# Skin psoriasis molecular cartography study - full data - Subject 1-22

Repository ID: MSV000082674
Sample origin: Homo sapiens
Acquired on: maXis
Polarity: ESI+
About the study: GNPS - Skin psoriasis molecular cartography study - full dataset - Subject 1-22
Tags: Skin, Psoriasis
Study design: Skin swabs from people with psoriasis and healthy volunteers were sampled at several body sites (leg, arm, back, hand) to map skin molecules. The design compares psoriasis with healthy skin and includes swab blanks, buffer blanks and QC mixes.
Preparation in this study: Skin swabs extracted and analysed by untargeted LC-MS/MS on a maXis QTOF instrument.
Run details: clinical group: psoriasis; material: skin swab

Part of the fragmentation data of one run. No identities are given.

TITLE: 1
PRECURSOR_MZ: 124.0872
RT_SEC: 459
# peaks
(124.039 10)
(124.087 100)
$$$$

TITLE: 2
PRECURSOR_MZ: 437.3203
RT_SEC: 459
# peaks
(99.115 12)
(120.056 8)
(131.066 9)
(168.074 10)
(175.096 9)
(323.151 9)
(353.211 9)
(419.382 9)
(435.300 16)
(437.323 100)
$$$$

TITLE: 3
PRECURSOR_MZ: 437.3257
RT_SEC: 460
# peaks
(97.064 17)
(149.022 17)
(163.145 14)
(239.154 16)
(297.196 18)
(343.267 11)
(364.274 16)
(377.220 11)
(435.354 10)
(437.327 100)
$$$$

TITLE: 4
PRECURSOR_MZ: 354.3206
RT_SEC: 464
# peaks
(99.062 27)
(111.061 11)
(118.080 12)
(147.088 11)
(279.161 11)
(313.289 19)
(314.302 14)
(331.305 100)
(332.310 28)
(354.321 80)
$$$$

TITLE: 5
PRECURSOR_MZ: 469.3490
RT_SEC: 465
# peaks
(148.975 3)
(215.177 4)
(244.080 4)
(281.135 5)
(380.295 5)
(408.328 3)
(423.375 4)
(467.256 4)
(467.352 4)
(469.350 100)
$$$$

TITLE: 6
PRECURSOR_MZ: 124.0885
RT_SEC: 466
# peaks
(123.075 5)
(124.038 19)
(124.062 6)
(124.087 100)
$$$$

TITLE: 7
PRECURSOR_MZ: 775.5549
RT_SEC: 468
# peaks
(133.087 6)
(233.183 3)
(252.226 4)
(270.248 12)
(271.249 5)
(628.507 10)
(693.984 7)
(736.024 3)
(772.602 4)
(775.552 100)
$$$$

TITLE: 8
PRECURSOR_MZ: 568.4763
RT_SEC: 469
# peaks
(133.090 30)
(309.169 24)
(327.200 30)
(357.337 23)
(516.496 23)
(551.448 97)
(553.474 36)
(565.563 21)
(566.375 21)
(568.473 100)
$$$$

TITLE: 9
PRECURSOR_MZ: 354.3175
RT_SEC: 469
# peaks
(95.015 6)
(103.056 11)
(121.066 6)
(145.085 9)
(313.294 28)
(314.297 14)
(331.303 100)
(332.310 20)
(349.315 10)
(354.317 91)
$$$$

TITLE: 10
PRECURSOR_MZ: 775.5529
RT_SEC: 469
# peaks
(133.084 5)
(184.072 7)
(249.113 6)
(270.241 7)
(311.302 8)
(425.369 6)
(478.289 6)
(561.983 8)
(693.980 9)
(775.551 100)
$$$$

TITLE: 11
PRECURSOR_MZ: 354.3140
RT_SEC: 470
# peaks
(99.062 10)
(101.057 7)
(131.088 10)
(313.294 24)
(321.284 6)
(331.301 100)
(332.307 10)
(333.309 8)
(349.314 14)
(354.317 85)
$$$$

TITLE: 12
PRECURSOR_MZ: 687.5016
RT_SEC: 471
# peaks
(108.055 2)
(109.101 3)
(168.043 3)
(190.135 3)
(191.029 3)
(251.120 3)
(312.298 3)
(387.218 3)
(685.564 3)
(687.496 100)
$$$$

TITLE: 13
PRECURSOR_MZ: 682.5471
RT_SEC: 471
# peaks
(89.058 13)
(95.089 15)
(125.131 21)
(177.108 12)
(274.229 12)
(277.300 11)
(321.239 12)
(433.361 14)
(665.510 18)
(682.543 100)
$$$$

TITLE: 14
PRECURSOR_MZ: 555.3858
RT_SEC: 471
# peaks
(117.090 9)
(135.079 10)
(141.164 7)
(167.111 9)
(175.128 10)
(177.112 8)
(253.141 9)
(270.277 7)
(359.291 11)
(555.388 100)
$$$$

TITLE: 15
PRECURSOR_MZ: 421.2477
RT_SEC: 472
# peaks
(133.087 9)
(134.094 6)
(141.167 5)
(195.122 12)
(196.992 20)
(269.274 7)
(309.121 29)
(419.274 7)
(419.377 41)
(421.249 100)
$$$$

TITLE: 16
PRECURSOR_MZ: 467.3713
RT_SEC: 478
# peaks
(95.086 6)
(133.085 7)
(137.135 5)
(149.126 5)
(177.116 5)
(201.137 6)
(209.128 7)
(230.170 5)
(408.334 5)
(467.374 100)
$$$$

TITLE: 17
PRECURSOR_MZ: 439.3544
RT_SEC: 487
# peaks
(125.033 100)
(135.077 53)
(193.154 72)
(215.176 90)
(217.201 73)
(230.220 58)
(251.003 51)
(287.232 62)
(287.270 65)
(421.378 78)
$$$$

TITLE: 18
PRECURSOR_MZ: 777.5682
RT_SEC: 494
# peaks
(95.087 1)
(115.081 1)
(117.091 1)
(385.179 1)
(414.274 1)
(693.991 3)
(736.040 2)
(773.620 1)
(774.617 2)
(777.569 100)
$$$$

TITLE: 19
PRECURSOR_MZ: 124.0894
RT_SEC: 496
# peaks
(123.093 4)
(124.037 10)
(124.087 100)
$$$$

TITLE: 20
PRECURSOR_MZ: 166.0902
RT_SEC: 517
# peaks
(124.072 49)
(124.088 91)
(125.085 100)
(149.071 37)
(149.133 26)
$$$$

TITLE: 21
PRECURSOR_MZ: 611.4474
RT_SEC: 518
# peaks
(193.093 3)
(242.103 2)
(279.182 2)
(303.249 2)
(313.282 3)
(315.149 2)
(441.290 3)
(460.095 3)
(608.493 2)
(611.448 100)
$$$$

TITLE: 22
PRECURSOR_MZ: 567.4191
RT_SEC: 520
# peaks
(171.130 3)
(264.268 3)
(266.248 4)
(280.262 6)
(282.283 6)
(294.289 6)
(328.283 6)
(548.513 4)
(552.507 5)
(567.420 100)
$$$$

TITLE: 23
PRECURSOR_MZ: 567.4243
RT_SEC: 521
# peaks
(117.089 3)
(171.147 4)
(175.091 3)
(252.271 3)
(280.271 4)
(282.277 7)
(328.299 3)
(552.505 3)
(565.578 4)
(567.420 100)
$$$$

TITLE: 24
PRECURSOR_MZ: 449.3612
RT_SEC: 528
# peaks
(113.058 4)
(141.161 13)
(153.084 5)
(201.163 4)
(205.088 5)
(227.118 6)
(259.161 5)
(447.199 4)
(447.287 4)
(449.357 100)
$$$$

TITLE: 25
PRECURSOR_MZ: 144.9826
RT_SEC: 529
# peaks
(84.056 18)
(85.038 13)
(104.046 98)
(121.967 72)
(122.971 23)
(123.963 17)
(144.980 100)
$$$$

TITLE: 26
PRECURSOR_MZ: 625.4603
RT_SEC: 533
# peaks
(191.905 5)
(227.922 5)
(394.970 4)
(411.363 6)
(455.990 7)
(457.065 4)
(622.027 41)
(623.036 41)
(623.455 5)
(625.464 100)
$$$$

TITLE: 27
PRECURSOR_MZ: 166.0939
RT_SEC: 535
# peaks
(84.043 4)
(124.086 26)
(124.107 3)
(125.965 1)
(166.098 100)
$$$$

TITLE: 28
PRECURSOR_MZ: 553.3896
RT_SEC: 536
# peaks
(142.939 6)
(182.092 7)
(263.201 6)
(313.180 41)
(314.185 5)
(550.418 5)
(550.616 23)
(551.374 9)
(551.629 12)
(553.391 100)
$$$$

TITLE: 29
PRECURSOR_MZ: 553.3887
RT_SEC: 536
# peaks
(167.108 4)
(263.202 4)
(313.178 19)
(314.192 5)
(327.145 4)
(550.630 17)
(551.352 8)
(551.526 4)
(551.628 7)
(553.393 100)
$$$$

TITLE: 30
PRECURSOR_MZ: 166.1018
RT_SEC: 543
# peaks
(80.950 24)
(85.025 9)
(124.086 100)
(125.089 55)
$$$$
